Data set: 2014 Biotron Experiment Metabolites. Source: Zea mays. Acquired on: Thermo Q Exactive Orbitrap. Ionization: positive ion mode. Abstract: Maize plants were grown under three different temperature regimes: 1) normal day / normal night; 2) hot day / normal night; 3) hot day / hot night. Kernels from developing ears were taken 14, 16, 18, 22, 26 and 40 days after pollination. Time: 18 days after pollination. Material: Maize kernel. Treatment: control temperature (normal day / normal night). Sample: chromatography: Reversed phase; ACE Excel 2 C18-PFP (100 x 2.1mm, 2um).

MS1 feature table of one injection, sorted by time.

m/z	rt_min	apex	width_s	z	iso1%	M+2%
187.560	7.59	1.2e5	3	-	-	-
227.044	7.59	1.2e5	8	-	-	-
234.033	7.59	9.9e4	5	-	-	-
408.059	7.59	8.5e4	4	-	-	-
389.087	7.60	3.7e5	4	2	39	-
266.073	7.60	2.0e5	5	2	28	-
414.077	7.60	1.9e5	4	1	18	-
202.565	7.60	1.8e5	4	2	21	-
237.572	7.60	1.6e5	4	2	30	-
217.059	7.60	1.2e5	5	2	32	-
162.055	7.60	1.2e5	5	-	-	-
347.131	7.60	9.2e4	3	-	-	-
70.013	7.60	5.7e5	2	-	-	-
89.507	7.61	1.2e6	2	-	-	-
203.546	7.62	9.7e4	4	-	-	-
90.009	7.62	8.2e4	4	-	-	-
102.062	7.62	2.3e5	3	-	-	-
113.036	7.62	1.3e5	6	-	-	-
150.128	7.62	8.9e4	17	-	-	-
349.183	7.63	4.9e5	4	1	13	-
344.228	7.63	3.0e5	4	1	16	-
372.259	7.63	1.8e5	4	1	24	-
91.025	7.63	1.5e5	8	-	-	-
327.201	7.63	9.2e4	3	-	-	-
91.028	7.64	9.1e5	9	-	-	-
102.061	7.64	1.9e5	2	-	-	-
190.086	7.64	9.2e4	5	-	-	-
102.007	7.65	2.6e5	3	-	-	-
89.507	7.65	1.2e6	2	-	-	-
92.523	7.65	3.4e5	87	-	-	-
102.023	7.65	2.3e5	4	-	-	-
287.137	7.66	2.1e5	4	-	-	-
158.118	7.66	1.4e5	18	-	-	-
265.155	7.66	2.5e5	4	1	14	-
91.025	7.66	1.3e5	5	-	-	-
73.532	7.66	1.3e5	28	-	-	-
70.013	7.67	5.5e5	3	-	-	-
241.060	7.67	1.7e5	4	-	-	-
383.095	7.67	1.6e5	4	1	20	-
173.030	7.68	1.2e6	212	-	-	-
180.100	7.69	3.1e5	16	-	-	-
73.066	7.69	8.6e4	11	-	-	-
416.133	7.70	1.4e5	4	-	-	-
113.036	7.70	1.2e5	2	-	-	-
135.063	7.71	1.3e5	12	-	-	-
89.507	7.71	1.2e6	2	-	-	-
187.560	7.71	1.2e5	4	-	-	-
117.091	7.71	8.4e4	14	-	-	-
131.107	7.71	8.2e4	14	-	-	-
138.495	7.72	1.2e5	15	-	-	-
192.096	7.72	1.3e5	4	-	-	-
190.083	7.72	1.1e5	4	-	-	-
292.068	7.72	8.9e4	4	-	-	-
207.110	7.73	4.9e5	4	-	-	-
146.165	7.74	2.1e5	83	-	-	-
156.042	7.74	2.5e5	63	-	-	-
113.036	7.74	1.6e5	5	-	-	-
83.518	7.74	1.5e5	19	-	-	-
172.103	7.74	1.5e5	14	-	-	-
91.025	7.74	1.2e5	2	-	-	-
361.147	7.75	9.0e4	4	-	-	-
209.573	7.75	1.9e5	4	-	-	-
90.009	7.75	8.5e4	3	-	-	-
72.082	7.76	3.7e5	172	-	-	-
123.055	7.76	9.1e4	9	-	-	-
73.532	7.77	1.2e5	5	-	-	-
91.028	7.78	8.7e5	2	-	-	-
113.017	7.78	2.1e5	280	-	-	-
89.507	7.79	1.4e6	8	-	-	-
91.025	7.79	1.3e5	5	-	-	-
215.126	7.80	1.3e5	8	-	-	-
146.500	7.80	1.2e5	6	-	-	-
393.209	7.80	2.5e5	4	1	16	-
388.254	7.80	1.9e5	4	-	-	-
91.028	7.81	8.5e5	3	-	-	-
112.520	7.81	9.9e4	6	-	-	-
416.285	7.81	8.1e4	4	-	-	-
70.013	7.81	5.3e5	5	-	-	-
102.007	7.83	2.7e5	2	-	-	-
83.518	7.83	1.7e5	8	-	-	-
90.009	7.83	8.0e4	2	-	-	-
229.566	7.84	9.5e5	4	2	19	-
237.552	7.84	1.2e5	4	-	-	-
376.079	7.84	1.2e5	4	-	-	-
209.052	7.85	8.2e5	4	2	19	-
217.038	7.85	1.2e5	4	2	29	-
355.150	7.85	3.5e5	4	1	17	-
438.123	7.85	1.5e5	3	2	52	-
299.065	7.85	1.3e5	4	2	43	-
332.055	7.85	9.4e4	4	-	-	-
318.554	7.85	9.1e4	4	2	39	-
130.065	7.86	8.3e5	5	1	9	-
517.202	7.86	7.8e5	4	1	26	7
277.551	7.86	4.9e5	5	2	27	-
298.065	7.86	3.3e5	4	2	38	-
519.150	7.86	2.6e5	2	2	53	-
500.177	7.86	2.3e5	4	-	-	-
176.071	7.86	1.9e5	5	-	-	-
90.507	7.86	1.6e5	2	-	-	-
639.239	7.86	1.2e5	3	1	40	-
320.113	7.86	8.2e4	4	-	-	-
282.089	7.87	1.6e5	4	2	42	-
584.128	7.87	1.5e5	4	1	28	-
102.061	7.87	2.0e5	2	-	-	-
113.036	7.87	1.6e5	8	-	-	-
112.520	7.88	8.9e4	4	-	-	-
89.507	7.89	1.1e6	2	-	-	-
102.062	7.89	2.6e5	2	-	-	-
102.023	7.89	2.2e5	1	-	-	-
102.056	7.89	1.0e5	5	-	-	-
254.560	7.91	8.6e5	4	2	20	-
91.028	7.91	7.7e5	5	-	-	-
70.013	7.91	5.2e5	9	-	-	-
492.147	7.91	4.7e5	4	1	25	-
102.007	7.91	2.6e5	2	-	-	-
470.166	7.91	2.1e5	4	1	25	-
487.193	7.91	1.9e5	5	1	22	-
283.059	7.92	8.2e4	4	-	-	-
265.155	7.93	5.9e5	4	1	16	-
287.137	7.93	4.2e5	4	1	18	-
111.522	7.93	2.9e5	320	-	-	-
180.102	7.93	1.4e5	5	-	-	-
275.073	7.94	2.2e5	7	2	27	-
89.504	7.94	1.0e5	3	-	-	-
94.546	7.94	2.3e5	25	-	-	-
90.507	7.94	1.8e5	8	-	-	-
82.020	7.94	1.0e5	28	-	-	-
432.280	7.95	1.7e5	4	1	18	-
123.041	7.95	1.4e5	108	-	-	-
437.236	7.96	2.0e5	4	1	22	-
91.028	7.96	8.7e5	7	-	-	-
83.518	7.96	1.4e5	3	-	-	-
146.039	7.96	1.1e5	180	-	-	-
192.066	7.96	1.1e5	4	-	-	-
217.050	7.96	9.0e4	5	-	-	-
89.507	7.97	1.3e6	2	-	-	-
97.992	7.97	4.7e5	262	-	-	-
376.100	7.97	3.1e5	5	-	-	-
99.015	7.98	2.1e5	84	-	-	-
70.013	7.99	5.1e5	3	-	-	-
166.144	7.99	1.1e5	5	-	-	-
180.070	7.99	1.0e5	4	-	-	-
89.507	8.00	1.3e6	3	-	-	-
194.175	8.00	3.2e5	7	-	-	-
83.518	8.00	1.6e5	7	-	-	-
149.117	8.00	7.9e5	7	1	7	-
158.097	8.00	2.3e5	10	-	-	-
171.006	8.00	1.6e5	289	-	-	-
103.076	8.01	8.5e4	6	-	-	-
172.520	8.02	3.2e5	4	2	25	-
162.055	8.02	1.8e5	4	-	-	-
185.047	8.02	1.0e6	4	2	13	-
230.042	8.02	5.1e5	4	1	10	-
190.050	8.02	1.9e5	4	-	-	-
173.539	8.02	1.1e5	4	-	-	-
156.545	8.02	1.1e5	4	-	-	-
144.021	8.02	8.2e4	3	-	-	-
102.062	8.03	2.7e5	2	-	-	-
70.013	8.03	4.8e5	1	-	-	-
102.023	8.04	2.8e5	3	-	-	-
131.163	8.04	8.4e4	17	-	-	-
216.139	8.05	3.7e5	5	1	13	-
113.036	8.05	1.3e5	10	-	-	-
283.152	8.05	1.1e5	5	-	-	-
130.159	8.06	9.7e5	14	-	-	-
162.002	8.06	8.3e4	24	-	-	-
114.074	8.09	1.3e5	79	-	-	-
70.013	8.09	5.2e5	2	-	-	-
481.263	8.09	1.7e5	4	1	21	-
476.307	8.09	1.2e5	4	-	-	-
89.507	8.10	1.3e6	4	-	-	-
199.993	8.10	8.9e4	159	-	-	-
153.091	8.10	1.0e5	7	-	-	-
70.013	8.11	5.1e5	1	-	-	-
82.023	8.11	4.3e5	75	-	-	-
91.028	8.12	7.9e5	9	-	-	-
102.057	8.12	1.1e5	13	-	-	-
82.020	8.12	9.5e4	3	-	-	-
70.013	8.13	4.7e5	2	-	-	-
89.507	8.14	1.2e6	1	-	-	-
508.122	8.14	9.7e4	4	-	-	-
283.059	8.15	8.3e5	4	2	25	-
254.559	8.15	3.2e5	4	2	20	-
380.134	8.15	2.9e5	4	-	-	-
554.119	8.15	1.9e5	5	1	26	-
176.071	8.15	1.6e5	5	-	-	-
284.078	8.15	1.0e5	4	-	-	-
263.565	8.15	9.1e4	4	2	30	-
90.009	8.15	9.0e4	3	-	-	-
123.055	8.15	8.1e4	42	-	-	-
295.586	8.15	5.1e5	4	2	32	-
489.140	8.15	3.5e5	3	2	55	-
267.085	8.15	3.0e5	4	2	30	-
609.227	8.15	1.7e5	4	1	33	-
277.069	8.15	1.4e5	4	2	30	-
961.307	8.15	1.0e5	3	1	53	-
284.060	8.16	1.8e5	5	2	26	-
262.546	8.16	1.2e5	4	-	-	-
282.062	8.16	8.4e4	3	-	-	-
89.507	8.16	1.3e6	1	-	-	-
